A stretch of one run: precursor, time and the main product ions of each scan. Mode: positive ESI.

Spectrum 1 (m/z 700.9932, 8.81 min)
698.490 [100]
698.992 [85]
699.492 [46]

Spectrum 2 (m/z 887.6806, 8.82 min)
887.680 [100]
226.952 [4]
885.642 [4]
633.415 [2]
604.340 [2]
362.933 [2]
748.049 [2]
529.348 [2]
633.429 [2]
265.068 [2]
643.439 [2]
154.020 [2]
883.620 [2]
183.101 [2]
233.071 [2]
197.973 [2]
228.038 [2]
631.413 [2]
860.098 [2]
277.987 [2]
379.238 [2]
410.222 [2]
886.076 [2]
601.490 [2]
632.423 [2]
732.508 [2]
535.402 [2]
631.383 [2]

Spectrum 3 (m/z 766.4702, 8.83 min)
698.490 [100]
698.986 [54]
226.953 [41]
764.527 [34]
763.510 [30]
362.926 [29]
430.916 [26]
699.487 [22]
763.704 [18]
700.510 [16]
683.974 [15]
445.294 [14]
697.490 [14]
485.280 [13]
654.477 [13]
487.319 [12]
360.890 [11]
698.555 [11]
763.016 [11]
211.084 [11]
294.940 [11]
711.483 [11]
763.544 [11]
265.957 [10]
267.869 [10]
278.255 [10]
675.077 [10]
762.539 [10]

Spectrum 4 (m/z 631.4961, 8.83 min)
226.953 [100]
629.471 [71]
362.927 [42]
430.923 [37]
158.966 [33]
320.867 [22]
373.250 [22]
210.114 [19]
361.237 [18]
628.469 [18]
347.218 [17]
629.398 [17]
629.049 [16]
303.249 [15]
628.732 [15]
319.194 [15]
330.133 [14]
345.206 [14]
571.446 [14]
590.372 [13]
597.948 [13]
615.611 [13]
135.004 [13]
289.150 [13]
209.120 [13]
217.133 [13]
290.142 [13]
480.766 [13]

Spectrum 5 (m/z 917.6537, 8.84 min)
917.655 [100]
226.949 [23]
777.059 [18]
265.965 [15]
417.260 [15]
362.914 [14]
197.978 [13]
503.018 [11]
915.706 [11]
913.662 [11]
660.800 [10]
205.103 [10]
887.548 [9]
158.966 [9]
129.989 [9]
294.949 [9]
365.239 [9]
439.299 [9]
581.431 [9]
758.947 [9]
799.037 [9]
217.090 [9]
333.168 [9]
159.966 [9]
292.178 [9]
747.992 [8]
865.600 [8]
363.334 [8]

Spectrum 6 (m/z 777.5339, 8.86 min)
777.533 [100]
698.489 [95]
775.570 [66]
698.991 [50]
226.955 [36]
775.534 [33]
164.916 [33]
774.551 [30]
362.934 [29]
109.858 [26]
699.113 [24]
686.465 [22]
771.814 [22]
699.493 [21]
572.964 [21]
334.374 [20]
756.216 [19]
710.503 [19]
420.899 [18]
709.459 [18]
429.976 [18]
491.904 [17]
181.081 [17]
219.209 [17]
265.964 [17]
733.693 [17]
606.380 [16]
625.110 [16]

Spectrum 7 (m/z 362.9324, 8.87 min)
158.966 [100]
226.953 [61]
295.974 [34]
361.273 [34]
279.122 [30]
173.148 [29]
126.974 [27]
149.053 [27]
105.033 [27]
214.944 [27]
129.985 [25]
244.107 [25]
227.021 [24]
360.227 [23]
55.037 [22]
291.197 [21]
227.945 [21]
243.095 [21]
295.109 [21]
91.069 [20]
296.039 [20]
319.214 [20]
345.170 [20]
147.961 [19]
357.059 [19]
298.844 [18]
305.157 [18]
361.189 [18]

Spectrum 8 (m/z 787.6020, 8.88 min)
785.563 [100]
226.954 [95]
430.908 [52]
721.568 [46]
783.604 [40]
783.531 [37]
698.494 [34]
365.134 [34]
366.138 [33]
785.043 [33]
699.489 [32]
698.986 [30]
756.529 [28]
623.917 [27]
158.958 [27]
401.946 [26]
732.645 [26]
505.315 [26]
769.697 [25]
764.377 [24]
784.212 [24]
513.213 [23]
622.767 [23]
215.137 [23]
294.962 [22]
338.102 [22]
391.205 [22]
693.492 [22]

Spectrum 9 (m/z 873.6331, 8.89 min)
873.622 [100]
226.952 [24]
871.629 [14]
469.931 [14]
265.964 [13]
615.403 [11]
699.519 [10]
129.988 [10]
362.931 [9]
864.461 [7]
158.964 [7]
613.398 [7]
233.956 [6]
491.305 [6]
273.155 [6]
749.435 [6]
540.389 [6]
869.676 [6]
351.214 [6]
481.792 [6]
837.543 [6]
233.079 [6]
801.964 [6]
387.352 [5]
872.101 [5]
295.010 [5]
647.446 [5]
673.458 [5]

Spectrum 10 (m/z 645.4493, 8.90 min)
645.455 [100]
233.077 [64]
386.243 [20]
389.239 [18]
345.192 [15]
129.987 [14]
243.191 [13]
643.459 [12]
643.503 [12]
234.080 [12]
90.976 [12]
262.001 [12]
387.266 [12]
363.226 [11]
107.093 [11]
468.352 [11]
91.052 [11]
270.980 [11]
385.247 [11]
408.268 [10]
577.199 [10]
624.202 [10]
334.171 [10]
476.399 [10]
267.157 [10]
428.320 [10]
505.381 [10]
530.487 [10]

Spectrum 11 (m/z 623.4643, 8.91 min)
623.463 [100]
211.093 [97]
212.098 [32]
159.118 [30]
158.962 [24]
396.373 [23]
621.456 [19]
395.367 [18]
329.270 [15]
133.102 [15]
371.221 [14]
167.176 [12]
606.457 [12]
95.084 [11]
343.222 [11]
312.284 [11]
186.130 [11]
207.141 [11]
225.033 [11]
591.053 [11]
155.871 [10]
215.175 [10]
110.106 [10]
199.163 [10]
425.287 [10]
129.073 [10]
185.087 [10]
235.249 [10]

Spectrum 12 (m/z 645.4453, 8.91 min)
233.076 [100]
359.181 [65]
643.473 [65]
333.167 [65]
363.218 [45]
243.941 [40]
361.233 [38]
389.223 [36]
620.326 [35]
226.950 [34]
377.296 [33]
330.227 [31]
132.093 [29]
234.084 [29]
95.088 [28]
219.144 [27]
338.228 [26]
626.452 [26]
642.788 [26]
266.978 [26]
117.073 [25]
437.687 [25]
71.899 [25]
164.920 [24]
177.097 [24]
210.123 [24]
365.130 [24]
161.138 [23]

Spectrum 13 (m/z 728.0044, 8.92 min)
698.487 [100]
728.005 [65]
698.987 [47]
645.449 [39]
699.486 [36]
685.433 [32]
726.496 [30]
725.503 [28]
262.246 [24]
417.220 [19]
725.182 [17]
725.853 [14]
726.118 [14]
724.500 [13]
724.588 [12]
641.014 [11]
473.283 [11]
365.129 [11]
590.424 [11]
702.151 [10]
708.566 [10]
711.228 [10]
525.404 [10]
643.524 [10]
686.437 [10]
706.509 [9]
682.879 [9]
713.956 [9]

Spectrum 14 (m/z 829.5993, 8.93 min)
829.593 [100]
226.953 [12]
825.582 [10]
571.371 [10]
827.592 [9]
827.613 [9]
545.337 [8]
317.169 [8]
800.789 [7]
265.961 [7]
689.471 [7]
811.499 [7]
629.413 [7]
817.128 [7]
379.102 [7]
191.061 [6]
623.756 [6]
794.034 [6]
559.514 [6]
693.703 [6]
800.081 [6]
176.105 [6]
215.074 [6]
239.129 [6]
658.285 [6]
221.056 [6]
429.261 [6]
559.429 [6]

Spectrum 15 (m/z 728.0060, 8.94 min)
728.007 [100]
698.487 [73]
726.498 [35]
262.252 [35]
698.985 [34]
593.461 [24]
705.833 [20]
699.497 [18]
725.495 [14]
708.572 [14]
725.172 [13]
725.984 [12]
724.829 [11]
419.256 [11]
337.121 [11]
685.440 [11]
546.518 [11]
705.476 [10]
547.524 [9]
686.433 [9]
709.575 [9]
725.009 [8]
303.328 [8]
662.517 [8]
473.308 [8]
725.815 [8]
726.187 [8]
214.981 [7]

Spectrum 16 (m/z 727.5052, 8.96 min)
727.506 [100]
725.498 [12]
698.486 [11]
685.439 [7]
725.165 [7]
547.531 [5]
692.473 [5]
724.838 [4]
706.159 [4]
262.254 [4]
705.487 [4]
698.980 [4]
593.451 [3]
724.489 [3]
705.835 [3]
473.279 [3]
709.566 [3]
226.947 [3]
724.582 [3]
265.957 [3]
725.833 [3]
602.453 [3]
594.453 [2]
641.396 [2]
706.822 [2]
714.211 [2]
660.134 [2]
394.178 [2]

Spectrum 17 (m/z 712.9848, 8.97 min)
712.982 [100]
692.135 [21]
711.478 [19]
265.959 [18]
429.261 [16]
686.484 [16]
693.484 [14]
710.471 [14]
243.181 [12]
691.777 [12]
645.901 [12]
710.901 [10]
646.528 [10]
671.943 [10]
709.113 [10]
709.547 [10]
692.813 [10]
484.163 [9]
655.951 [9]
379.265 [9]
430.337 [9]
710.819 [9]
217.077 [9]
136.127 [9]
704.909 [9]
709.628 [9]
233.073 [8]
709.455 [8]

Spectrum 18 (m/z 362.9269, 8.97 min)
158.963 [100]
226.947 [63]
361.242 [20]
55.955 [20]
243.102 [20]
159.986 [19]
223.984 [19]
333.200 [19]
185.842 [19]
195.106 [19]
147.146 [18]
130.162 [18]
347.173 [18]
267.331 [17]
323.186 [17]
221.041 [16]
361.153 [16]
129.989 [16]
279.157 [15]
361.301 [15]
166.057 [15]
300.291 [15]
315.122 [15]
361.089 [15]
360.855 [13]
361.196 [13]
360.338 [12]
259.057 [12]

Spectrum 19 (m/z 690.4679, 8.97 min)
690.465 [100]
687.510 [48]
686.472 [40]
686.798 [28]
379.246 [25]
687.561 [22]
405.223 [21]
158.959 [21]
671.402 [20]
362.929 [19]
688.542 [19]
275.195 [18]
619.480 [18]
601.430 [17]
192.982 [17]
226.950 [17]
688.553 [16]
402.244 [15]
671.443 [15]
687.137 [15]
664.095 [14]
688.159 [14]
587.480 [14]
618.479 [14]
668.792 [14]
688.489 [14]
129.986 [14]
233.079 [14]

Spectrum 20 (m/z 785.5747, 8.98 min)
785.578 [100]
501.286 [23]
158.965 [16]
226.953 [13]
749.497 [12]
109.096 [10]
626.568 [9]
543.363 [9]
345.205 [9]
783.599 [8]
531.365 [8]
533.356 [8]
298.272 [8]
123.008 [8]
638.751 [7]
280.086 [7]
232.127 [7]
763.540 [7]
256.233 [7]
557.382 [7]
671.428 [7]
721.826 [7]
375.198 [6]
502.290 [6]
62.883 [6]
211.095 [6]
214.116 [6]
515.339 [6]

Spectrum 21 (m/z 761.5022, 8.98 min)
728.006 [100]
727.503 [67]
728.500 [41]
729.015 [23]
226.953 [21]
759.568 [21]
348.386 [16]
728.548 [14]
758.580 [12]
757.577 [12]
727.008 [12]
636.419 [11]
627.274 [10]
737.856 [10]
449.366 [10]
726.497 [10]
750.963 [10]
615.930 [9]
419.341 [9]
541.904 [9]
728.439 [9]
744.189 [9]
353.043 [9]
635.578 [9]
690.874 [9]
709.023 [9]
706.812 [8]
759.970 [8]

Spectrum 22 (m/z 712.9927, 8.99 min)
712.987 [100]
226.950 [27]
710.480 [20]
265.960 [17]
647.548 [15]
289.238 [15]
633.444 [13]
401.229 [11]
687.811 [11]
362.930 [10]
688.487 [10]
515.827 [10]
692.129 [10]
710.099 [9]
225.071 [9]
299.166 [9]
667.441 [9]
692.819 [8]
710.411 [8]
509.173 [8]
711.169 [8]
173.079 [8]
710.585 [8]
243.178 [8]
343.222 [8]
686.474 [8]
365.155 [7]
475.265 [7]

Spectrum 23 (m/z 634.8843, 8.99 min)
226.950 [100]
158.963 [41]
362.931 [37]
631.478 [23]
632.501 [20]
564.436 [16]
632.448 [14]
614.766 [14]
478.335 [14]
609.571 [14]
294.940 [13]
113.097 [13]
608.757 [12]
199.003 [12]
574.887 [12]
609.785 [12]
105.067 [11]
124.044 [11]
362.239 [11]
610.145 [11]
610.745 [11]
601.429 [11]
612.707 [11]
223.095 [11]
598.691 [11]
143.093 [10]
233.028 [10]
610.082 [10]

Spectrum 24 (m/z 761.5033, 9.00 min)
727.505 [100]
728.009 [90]
728.513 [29]
729.019 [17]
726.490 [17]
758.578 [13]
226.954 [11]
758.474 [11]
758.012 [11]
759.563 [11]
501.290 [9]
728.264 [9]
758.546 [9]
758.102 [9]
759.631 [9]
692.141 [8]
741.151 [8]
302.862 [8]
502.292 [8]
744.488 [8]
696.406 [8]
242.156 [8]
728.104 [8]
351.214 [7]
197.998 [7]
687.133 [7]
498.898 [7]
719.836 [7]

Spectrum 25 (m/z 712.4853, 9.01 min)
712.484 [100]
710.472 [16]
709.500 [13]
686.813 [12]
164.924 [9]
431.278 [8]
366.156 [8]
226.951 [8]
304.970 [8]
429.291 [8]
161.043 [7]
645.457 [7]
710.982 [7]
485.341 [6]
643.450 [6]
686.476 [6]
687.206 [6]
155.066 [6]
695.226 [6]
362.927 [6]
214.163 [6]
692.128 [6]
115.112 [6]
440.927 [6]
686.154 [6]
701.737 [6]
693.167 [6]
427.259 [6]

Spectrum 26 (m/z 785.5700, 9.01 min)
785.575 [100]
226.949 [38]
158.962 [29]
783.574 [27]
531.369 [22]
362.929 [17]
501.289 [17]
749.505 [16]
502.355 [16]
504.322 [16]
593.401 [16]
764.585 [15]
343.192 [14]
430.915 [14]
778.886 [14]
149.133 [14]
449.229 [14]
275.001 [13]
443.385 [13]
160.118 [13]
353.210 [13]
558.323 [13]
683.500 [13]
459.303 [12]
732.439 [12]
741.501 [12]
129.992 [12]
361.393 [12]

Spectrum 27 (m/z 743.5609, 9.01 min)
743.560 [100]
741.533 [55]
226.952 [43]
485.288 [41]
129.990 [26]
712.984 [24]
461.291 [20]
486.284 [20]
712.471 [20]
265.967 [17]
728.972 [16]
689.486 [16]
731.460 [16]
357.235 [15]
362.928 [14]
741.162 [14]
681.801 [13]
208.854 [13]
713.459 [13]
740.453 [13]
227.955 [13]
266.975 [13]
443.225 [12]
572.379 [12]
579.451 [12]
741.964 [12]
401.945 [12]
607.534 [12]

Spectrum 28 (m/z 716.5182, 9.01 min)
712.986 [100]
713.491 [98]
713.550 [45]
714.545 [42]
713.982 [34]
173.157 [30]
712.496 [25]
712.801 [23]
226.955 [22]
101.092 [21]
543.381 [18]
714.525 [18]
661.952 [17]
693.129 [17]
330.239 [15]
648.558 [15]
429.287 [14]
605.423 [14]
157.105 [14]
197.981 [14]
436.807 [14]
692.143 [14]
115.112 [14]
349.234 [13]
444.294 [13]
347.308 [13]
423.114 [13]
461.312 [13]

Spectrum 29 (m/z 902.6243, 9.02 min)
902.626 [100]
498.890 [38]
226.950 [36]
430.920 [32]
362.926 [30]
899.642 [28]
900.681 [22]
900.637 [21]
158.962 [20]
898.666 [17]
899.093 [16]
899.766 [16]
265.969 [15]
149.136 [15]
743.540 [15]
413.374 [13]
881.281 [13]
294.954 [13]
577.686 [13]
351.030 [12]
616.312 [12]
702.883 [12]
706.962 [12]
786.564 [12]
792.548 [12]
628.878 [12]
863.187 [12]
339.027 [12]

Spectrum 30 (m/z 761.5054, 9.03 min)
727.509 [100]
728.009 [85]
728.510 [40]
729.014 [11]
226.953 [10]
727.010 [7]
759.575 [7]
726.509 [6]
759.566 [6]
759.541 [6]
729.510 [5]
757.575 [5]
291.164 [5]
758.482 [5]
758.555 [4]
758.850 [4]
550.313 [4]
717.262 [4]
758.981 [4]
717.100 [4]
158.963 [3]
475.333 [3]
216.926 [3]
287.152 [3]
353.209 [3]
738.998 [3]
681.775 [3]
759.871 [3]

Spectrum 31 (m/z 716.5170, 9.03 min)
712.986 [100]
713.502 [81]
712.486 [60]
173.152 [51]
714.529 [48]
214.156 [36]
304.970 [34]
716.516 [30]
397.305 [30]
692.805 [28]
115.110 [27]
714.040 [27]
713.996 [27]
447.903 [24]
231.195 [24]
429.285 [24]
427.301 [23]
485.360 [23]
226.952 [23]
430.919 [22]
504.349 [20]
158.966 [20]
185.135 [20]
362.929 [19]
692.449 [19]
684.192 [19]
131.073 [19]
713.155 [19]

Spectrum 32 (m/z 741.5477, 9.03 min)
741.548 [100]
226.953 [24]
469.929 [21]
401.939 [21]
265.962 [20]
738.508 [13]
739.528 [12]
705.472 [12]
739.564 [11]
129.990 [11]
197.973 [10]
709.000 [10]
485.280 [10]
430.919 [9]
693.183 [9]
718.798 [9]
729.241 [9]
109.061 [9]
431.912 [9]
739.669 [8]
245.201 [8]
469.359 [8]
673.509 [7]
113.055 [7]
740.041 [7]
433.219 [7]
682.762 [7]
443.352 [7]

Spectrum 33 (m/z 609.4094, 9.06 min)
609.412 [100]
607.460 [27]
337.100 [23]
329.208 [22]
226.947 [21]
266.968 [20]
344.308 [18]
607.737 [18]
270.978 [15]
239.130 [15]
588.387 [14]
349.229 [14]
573.906 [13]
303.152 [13]
408.496 [13]
447.299 [13]
604.432 [13]
221.971 [12]
265.961 [12]
572.368 [12]
186.127 [12]
202.950 [12]
231.038 [12]
574.411 [12]
145.081 [12]
267.966 [12]

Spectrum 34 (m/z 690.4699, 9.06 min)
690.475 [100]
226.950 [39]
687.502 [34]
688.501 [31]
687.138 [20]
687.445 [19]
433.294 [17]
687.991 [16]
619.455 [16]
223.208 [13]
687.801 [13]
688.127 [13]
383.233 [12]
665.429 [12]
656.437 [12]
495.390 [11]
351.038 [11]
375.957 [11]
403.255 [11]
198.973 [11]
430.914 [11]
687.371 [11]
688.837 [11]
249.115 [11]
377.231 [10]
469.916 [10]
317.163 [10]
567.379 [10]

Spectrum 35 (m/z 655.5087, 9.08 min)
655.512 [100]
226.952 [50]
361.243 [24]
359.196 [20]
152.115 [19]
483.520 [19]
636.440 [18]
211.132 [17]
222.824 [17]
629.102 [17]
399.250 [16]
652.770 [16]
105.032 [16]
197.966 [16]
396.202 [16]
453.917 [16]
574.877 [16]
272.149 [15]
373.240 [15]
515.857 [15]
653.844 [15]
653.895 [15]
317.959 [14]
530.333 [14]
653.431 [14]
653.464 [14]
318.871 [14]
375.240 [14]

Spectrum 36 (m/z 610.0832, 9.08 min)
610.083 [100]
329.205 [66]
301.181 [48]
607.415 [41]
607.468 [40]
590.897 [37]
330.207 [35]
165.087 [34]
157.052 [31]
239.197 [31]
265.957 [31]
430.915 [31]
608.381 [31]
150.994 [30]
567.956 [30]
580.430 [29]
494.062 [28]
173.888 [27]
278.002 [27]
317.176 [27]
533.135 [27]
594.397 [26]
337.110 [26]
539.425 [26]
589.375 [26]
157.092 [25]
160.964 [25]
233.107 [25]

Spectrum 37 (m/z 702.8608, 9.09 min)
226.951 [100]
158.965 [31]
699.542 [28]
362.928 [24]
700.531 [23]
365.132 [15]
668.149 [13]
683.148 [13]
321.176 [12]
683.445 [12]
158.990 [12]
401.221 [12]
419.245 [11]
634.410 [11]
54.082 [11]
472.680 [11]
443.284 [10]
604.573 [10]
319.052 [10]
240.179 [10]
444.334 [10]
619.077 [10]
698.987 [10]
104.992 [10]
668.365 [10]
672.504 [10]
687.474 [10]
701.163 [10]

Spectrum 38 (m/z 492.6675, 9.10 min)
492.667 [100]
411.248 [29]
453.362 [28]
218.973 [26]
435.372 [26]
267.153 [25]
319.792 [24]
129.989 [22]
292.786 [22]
454.375 [22]
434.381 [21]
490.444 [21]
190.899 [21]
351.205 [21]
261.113 [20]
354.282 [20]
363.781 [19]
319.226 [18]
432.167 [18]
434.348 [17]
327.252 [16]
427.249 [16]

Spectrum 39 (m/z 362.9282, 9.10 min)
158.962 [100]
226.949 [97]
243.097 [50]
221.757 [29]
361.240 [26]
346.788 [23]
224.010 [23]
103.031 [22]
254.110 [22]
133.095 [22]
360.326 [22]
165.089 [21]
277.857 [21]
322.096 [21]
336.738 [20]
243.131 [20]
227.956 [18]
361.190 [18]
195.101 [17]
321.112 [17]
173.139 [17]
198.039 [17]
91.058 [16]
246.085 [15]
243.168 [14]
337.205 [14]
360.244 [14]
251.136 [14]

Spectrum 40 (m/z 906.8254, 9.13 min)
226.949 [100]
430.911 [77]
904.658 [52]
903.661 [44]
903.611 [36]
265.961 [31]
498.902 [31]
401.940 [24]
902.612 [24]
294.930 [23]
904.168 [23]
905.150 [23]
777.060 [21]
566.884 [21]
903.118 [20]
503.112 [19]
702.847 [18]
158.963 [18]
394.191 [18]
650.393 [18]
399.205 [18]
101.972 [17]
884.624 [17]
397.225 [16]
362.932 [16]
868.821 [16]
509.914 [15]
705.835 [15]

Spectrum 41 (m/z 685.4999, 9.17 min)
401.228 [100]
685.500 [41]
402.231 [35]
683.539 [18]
683.452 [14]
683.963 [12]
399.206 [12]
561.392 [12]
402.270 [10]
682.529 [10]
139.077 [10]
503.320 [10]
681.543 [9]
403.230 [9]
109.081 [9]
401.950 [9]
431.280 [9]
589.110 [9]
514.314 [8]
682.109 [8]
683.179 [8]
587.831 [8]
213.122 [8]
645.421 [8]
90.056 [8]
129.988 [8]
285.149 [8]
373.182 [8]

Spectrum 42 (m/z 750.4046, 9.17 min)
709.378 [100]
711.374 [72]
710.385 [44]
693.350 [22]
712.383 [17]
441.282 [15]
226.949 [11]
695.351 [11]
473.142 [11]
503.213 [11]
448.140 [10]
694.341 [10]
631.426 [10]
637.292 [10]
725.165 [10]
505.192 [10]
747.739 [10]
471.147 [9]
713.380 [9]
320.339 [9]
597.377 [9]
265.984 [8]
218.923 [8]
250.157 [8]
120.989 [8]
332.152 [8]
719.479 [8]
265.958 [8]

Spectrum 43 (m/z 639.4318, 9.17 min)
639.434 [100]
226.953 [37]
283.265 [26]
637.479 [26]
265.962 [23]
636.525 [23]
225.113 [21]
158.964 [21]
304.968 [16]
225.086 [15]
618.733 [15]
604.743 [15]
619.433 [14]
636.956 [13]
603.409 [13]
635.510 [13]
229.159 [12]
382.404 [12]
637.905 [12]
245.153 [12]
621.479 [12]
285.233 [11]
524.843 [11]
581.480 [11]
327.209 [11]
636.640 [11]
354.192 [11]
637.363 [11]

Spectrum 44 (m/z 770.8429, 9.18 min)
226.951 [100]
362.924 [49]
430.910 [41]
566.886 [20]
265.960 [17]
767.008 [17]
634.881 [17]
498.900 [16]
745.186 [15]
734.471 [14]
768.012 [14]
485.287 [14]
515.371 [14]
243.180 [12]
767.543 [12]
728.514 [12]
744.470 [12]
752.990 [12]
738.627 [11]
748.174 [11]
228.961 [11]
767.596 [11]
631.446 [11]
513.291 [11]
751.180 [11]
361.183 [10]
617.435 [10]
767.364 [10]

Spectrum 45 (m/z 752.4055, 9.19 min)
711.378 [100]
709.380 [98]
710.382 [93]
226.955 [40]
712.383 [36]
693.345 [35]
471.152 [32]
695.351 [30]
694.349 [25]
487.180 [24]
710.478 [22]
265.960 [21]
332.151 [21]
749.560 [20]
369.192 [20]
716.990 [19]
750.566 [19]
713.415 [18]
401.231 [18]
660.962 [18]
653.327 [17]
709.479 [16]
197.021 [15]
188.168 [14]
471.301 [14]
137.880 [14]
191.114 [14]
447.141 [14]

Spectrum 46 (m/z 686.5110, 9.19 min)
401.233 [100]
226.950 [45]
686.501 [45]
402.234 [32]
684.493 [21]
403.246 [18]
683.556 [18]
684.982 [17]
265.960 [17]
469.376 [16]
683.488 [16]
671.924 [15]
272.202 [14]
632.435 [14]
684.461 [14]
291.984 [13]
203.106 [13]
362.931 [13]
191.032 [13]
621.526 [12]
683.974 [12]
187.998 [12]
385.245 [12]
631.396 [12]
683.813 [11]
684.779 [11]
145.103 [11]
281.946 [11]

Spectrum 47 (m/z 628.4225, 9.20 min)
317.174 [100]
347.222 [53]
628.426 [39]
559.441 [35]
625.506 [33]
626.517 [29]
318.172 [19]
610.535 [18]
119.092 [17]
348.799 [17]
218.069 [17]
626.411 [17]
226.951 [17]
372.277 [16]
555.404 [16]
612.153 [16]
125.096 [16]
609.749 [16]
332.748 [16]
375.250 [16]
158.982 [16]
333.249 [16]
606.082 [16]
395.369 [15]
495.576 [15]
625.933 [15]
354.815 [15]
610.098 [15]

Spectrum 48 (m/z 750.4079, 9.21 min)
709.379 [100]
711.374 [78]
710.381 [48]
712.384 [44]
693.357 [31]
694.355 [18]
696.361 [15]
147.122 [14]
695.349 [13]
131.084 [13]
317.034 [12]
315.060 [11]
317.069 [11]
333.064 [11]
746.547 [11]
398.145 [11]
713.374 [10]
487.183 [10]
691.444 [10]
677.327 [10]
710.534 [9]
505.201 [9]
472.173 [9]
705.803 [9]
737.230 [9]
129.986 [9]
385.227 [9]
387.207 [9]

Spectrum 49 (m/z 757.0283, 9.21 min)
757.030 [100]
727.508 [67]
728.007 [56]
755.518 [47]
712.382 [20]
265.959 [18]
713.379 [18]
728.512 [17]
158.964 [16]
753.564 [14]
445.264 [13]
714.396 [12]
226.951 [12]
755.270 [12]
754.521 [11]
294.937 [11]
754.629 [11]
691.512 [10]
697.103 [10]
705.486 [9]
711.398 [9]
683.453 [9]
718.470 [9]
753.211 [9]
755.171 [9]
216.920 [9]
566.886 [9]
738.510 [9]

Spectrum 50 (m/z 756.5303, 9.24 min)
756.526 [100]
727.511 [17]
712.388 [16]
226.952 [9]
711.379 [8]
713.379 [6]
753.555 [6]
728.003 [6]
158.965 [5]
753.272 [5]
754.026 [5]
754.554 [4]
362.921 [4]
430.909 [4]
716.479 [4]
732.811 [4]
732.501 [4]
622.925 [4]
731.363 [4]
675.408 [3]
642.729 [3]
477.259 [3]
615.177 [3]
752.512 [3]
753.141 [3]
701.790 [3]
719.527 [3]
754.466 [3]

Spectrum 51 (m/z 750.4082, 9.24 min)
709.380 [100]
711.383 [57]
710.385 [56]
712.384 [25]
693.354 [23]
694.356 [17]
226.951 [14]
653.318 [13]
521.214 [12]
695.348 [12]
219.094 [11]
331.146 [11]
713.383 [11]
487.177 [10]
158.963 [10]
469.293 [10]
654.307 [9]
711.797 [9]
271.176 [9]
135.008 [9]
746.528 [8]
175.964 [8]
252.918 [8]
522.229 [8]
315.067 [8]
357.288 [8]
571.226 [8]
603.901 [8]

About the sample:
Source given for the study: Homo sapiens
MS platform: maXis
Preparation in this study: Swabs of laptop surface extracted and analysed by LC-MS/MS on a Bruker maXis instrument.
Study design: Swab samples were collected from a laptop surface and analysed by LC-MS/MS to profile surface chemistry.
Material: laptop surface swab
Setting: laptop surface
Project: laptop v3
MassIVE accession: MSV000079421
